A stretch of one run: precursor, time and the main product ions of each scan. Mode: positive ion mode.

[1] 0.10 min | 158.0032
53.0395   74
54.9477   56
55.0551   29
55.9353   634
70.9427   78
72.9380   107
78.9978   159
88.9690   42
90.9484   62
95.0498   41
97.0082   654
106.9925   509
107.9509   42
111.9689   103
125.0029   1000
125.9613   64
128.9511   173
129.9792   50
135.9455   91
141.0181   31
146.9614   120
153.9557   63

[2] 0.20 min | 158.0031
53.0395   60
54.9477   27
55.9353   434
70.9426   55
72.9378   72
78.9977   130
88.9530   27
88.9690   25
90.9482   43
95.0496   43
97.0082   606
106.9924   446
111.9689   84
112.0760   26
125.0028   1000
125.9610   35
128.9511   101
129.9792   35
135.9455   60
141.0183   41
146.9613   84
153.9559   38

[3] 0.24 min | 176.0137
55.9353   434
70.9586   27
72.9379   47
78.9978   110
88.9690   84
90.9485   42
97.0082   433
102.0555   36
106.9924   509
107.9513   47
125.0028   1000
125.9614   50
128.9510   274
130.0651   27
135.9458   115
146.9614   204
148.0188   22
153.9559   95
158.0030   237
158.9618   31
176.0130   109

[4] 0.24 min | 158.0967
53.0395   60
54.9477   24
55.9353   572
70.9427   50
72.9379   96
78.9977   162
88.9690   35
90.9482   49
95.0497   32
97.0082   605
106.9925   436
107.9507   26
111.9686   82
125.0028   1000
125.9611   41
128.9511   150
129.9792   40
135.9456   87
141.0185   60
146.9615   120
153.9559   58
158.0966   523

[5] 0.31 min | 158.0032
53.0395   70
54.9477   31
55.9353   439
70.9425   51
72.9378   68
78.9978   122
88.9690   29
90.9483   39
95.0498   45
97.0082   691
106.9925   466
107.9508   26
111.9685   68
112.0761   30
125.0029   1000
125.9613   41
128.9512   110
129.9791   36
135.9454   70
141.0185   31
146.9615   102
153.9559   53

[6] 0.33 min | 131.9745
58.0660   143
74.0607   72
86.0971   1000
90.9040   151

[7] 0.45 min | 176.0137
55.9353   466
60.9874   23
70.9589   30
72.9378   65
78.9977   124
88.9689   74
90.9484   53
97.0082   481
106.9924   527
107.9512   40
125.0028   1000
125.9611   49
128.9511   249
130.0650   39
135.9455   115
146.9616   159
153.9560   72
158.0031   273
158.9614   38
176.0137   129

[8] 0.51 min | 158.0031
53.0395   76
54.9478   30
55.9353   361
70.9425   52
72.9379   63
78.9977   143
88.9691   28
90.9483   40
95.0497   37
97.0082   596
106.9924   425
111.9688   65
112.0761   39
125.0028   1000
125.9612   36
128.9509   82
129.9791   31
135.9451   58
141.0183   32
146.9614   67
153.9561   32
158.0030   25

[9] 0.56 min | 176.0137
55.9353   397
70.9586   28
71.9301   24
72.9379   60
78.9978   128
88.9690   67
90.9482   46
97.0082   469
102.0556   21
106.9924   509
107.9511   26
125.0028   1000
125.9620   45
128.9512   196
130.0659   22
135.9458   118
146.9615   136
148.0188   26
153.9562   80
158.0032   261
158.9615   30
176.0137   144

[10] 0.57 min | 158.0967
53.0395   52
54.9477   31
55.9353   532
70.9427   53
72.9380   84
78.9977   147
88.9691   45
90.9485   55
95.0496   44
97.0082   657
106.9924   464
107.9510   35
111.9689   92
125.0028   1000
125.9614   52
128.9511   150
129.9790   37
135.9456   81
141.0183   45
146.9616   98
153.9561   71
158.0966   456

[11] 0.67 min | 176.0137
55.9353   503
70.9587   30
72.9379   63
78.9978   127
88.9690   95
89.9406   29
90.9486   61
97.0082   457
102.0557   32
106.9924   478
107.9510   63
125.0028   1000
125.9614   41
128.9509   275
130.0657   45
135.9455   110
146.9618   169
153.9369   29
153.9562   87
158.0029   275
158.9619   36
176.0135   119

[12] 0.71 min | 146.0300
58.0658   110
72.0816   1000
112.1126   117
129.1390   97

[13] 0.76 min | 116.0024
56.9657   347
70.0659   1000
71.0845   36
79.0097   32

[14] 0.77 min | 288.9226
90.9773   1000
113.8818   28
220.9346   432
288.9213   36

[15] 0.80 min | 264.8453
66.9396   42
80.9484   213
98.9763   71
112.8961   1000
122.0714   138
122.9251   58
165.8878   38
191.0410   85
207.0148   249
238.8350   49

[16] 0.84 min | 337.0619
62.9826   71
68.9820   15
72.0470   17
132.0034   122
138.0529   51
146.0192   49
164.0291   30
173.9321   18
175.0462   45
178.0088   51
203.0770   45
204.0242   118
233.0513   18
242.1676   18
244.1262   21
247.0666   33
279.0572   77
337.0620   1000

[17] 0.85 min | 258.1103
60.0817   115
86.0972   128
104.1076   1000
125.0001   132
184.0738   54
258.1105   218

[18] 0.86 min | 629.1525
53.9781   26
62.9827   36
72.0818   29
132.0035   136
138.0527   30
146.0186   58
175.0453   43
178.0089   60
200.0757   25
203.0772   79
204.0249   144
217.0571   27
233.1013   27
247.0677   30
278.7223   26
279.0560   91
315.0790   169
337.0619   1000
474.2429   33
505.6070   25
629.1538   302

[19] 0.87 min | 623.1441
56.9657   192
113.0726   36
145.1005   37
206.1508   38
225.0548   123
243.0657   80
287.0546   196
322.7520   44
331.0540   1000
353.7080   40
623.1371   170

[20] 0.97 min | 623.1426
56.9657   516
68.0711   121
125.1073   93
152.8767   47
191.2428   49
199.0766   63
225.0560   180
243.0653   158
261.0731   57
269.0457   112
287.0548   511
305.0644   155
329.7203   48
331.0524   1000
413.4686   53
623.1384   389

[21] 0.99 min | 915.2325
56.9657   140
98.0467   21
125.1078   25
160.0601   23
182.0693   27
217.0853   28
219.7840   23
225.0550   85
243.0648   91
269.0448   40
287.0557   109
305.0675   56
331.0526   1000
569.0396   27
584.7934   25
623.1360   224
748.8178   29

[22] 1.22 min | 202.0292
70.0660   40
71.0501   26
71.0610   32
78.9980   67
97.0083   243
120.0240   57
130.0080   249
133.0078   515
142.9926   62
148.0188   352
151.0184   176
161.0027   1000
179.0133   533
184.0177   24
197.0236   52

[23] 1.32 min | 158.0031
53.0394   52
55.9352   51
78.9978   142
95.0498   24
95.0861   20
97.0082   602
106.9925   441
112.0763   37
117.9598   20
125.0028   1000
129.0660   20
141.0006   28
141.0187   25
158.0028   28

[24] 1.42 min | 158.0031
53.0395   70
55.9353   86
69.0708   20
78.9978   156
95.0498   30
97.0082   685
106.9925   462
112.0116   25
112.1124   27
125.0029   1000
128.9510   23
130.0657   24
140.0067   27
146.9614   22
158.0038   24

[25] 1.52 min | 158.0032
53.0395   55
55.9353   121
70.0661   24
72.9379   30
78.9978   147
95.0497   26
97.0082   605
106.9925   482
111.9689   26
112.0761   24
125.0029   1000
128.9510   35
141.0186   28
148.0183   23
158.0031   27

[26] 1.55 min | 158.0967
53.0395   43
55.9353   160
72.9378   27
78.9977   167
95.0496   48
95.0861   23
97.0082   723
98.0607   21
106.9925   509
111.9690   25
125.0029   1000
128.9509   36
135.9455   29
141.0183   41
146.9615   39
158.0967   444

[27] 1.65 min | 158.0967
53.0395   78
55.9353   187
70.9427   54
72.0449   22
72.9380   46
78.9979   117
90.9485   22
95.0496   44
95.0864   35
97.0082   619
106.9925   435
111.9690   45
112.0763   34
112.1124   29
125.0029   1000
125.9617   23
128.9509   30
129.9795   25
141.0006   23
141.0183   58
146.9614   29
158.0967   607

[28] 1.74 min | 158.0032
53.0395   52
55.9353   138
55.9379   20
70.9427   26
72.9379   28
78.9978   162
95.0499   29
97.0082   604
106.9925   491
111.9687   37
125.0029   1000
128.9512   33
129.9794   23
141.0182   30
158.0035   24

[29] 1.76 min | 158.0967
53.0395   59
55.9353   194
70.9426   25
72.9379   40
78.9978   145
95.0499   34
95.0862   22
97.0082   619
106.9925   480
111.9688   37
112.0759   25
125.0029   1000
128.9512   52
129.9790   23
135.9457   24
141.0184   42
146.9614   37
158.0967   402

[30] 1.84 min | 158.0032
53.0396   59
55.9353   171
70.9426   37
72.9379   22
78.9977   144
88.9530   23
95.0498   49
97.0082   637
106.9924   465
111.9689   45
125.0028   1000
128.9510   36
135.9450   22
141.0003   20
141.0188   31
146.9616   22
153.9563   21
158.0029   31

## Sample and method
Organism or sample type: Mus musculus
Mass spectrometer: Q Exactive
Preparation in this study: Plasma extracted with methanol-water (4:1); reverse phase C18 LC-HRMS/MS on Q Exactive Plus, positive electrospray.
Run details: material: blood plasma; treatment: control diet; extract: methanol-water (4:1); method: C18 positive, Q Exactive Plus; strain: C57Bl/6j; health: healthy
Title: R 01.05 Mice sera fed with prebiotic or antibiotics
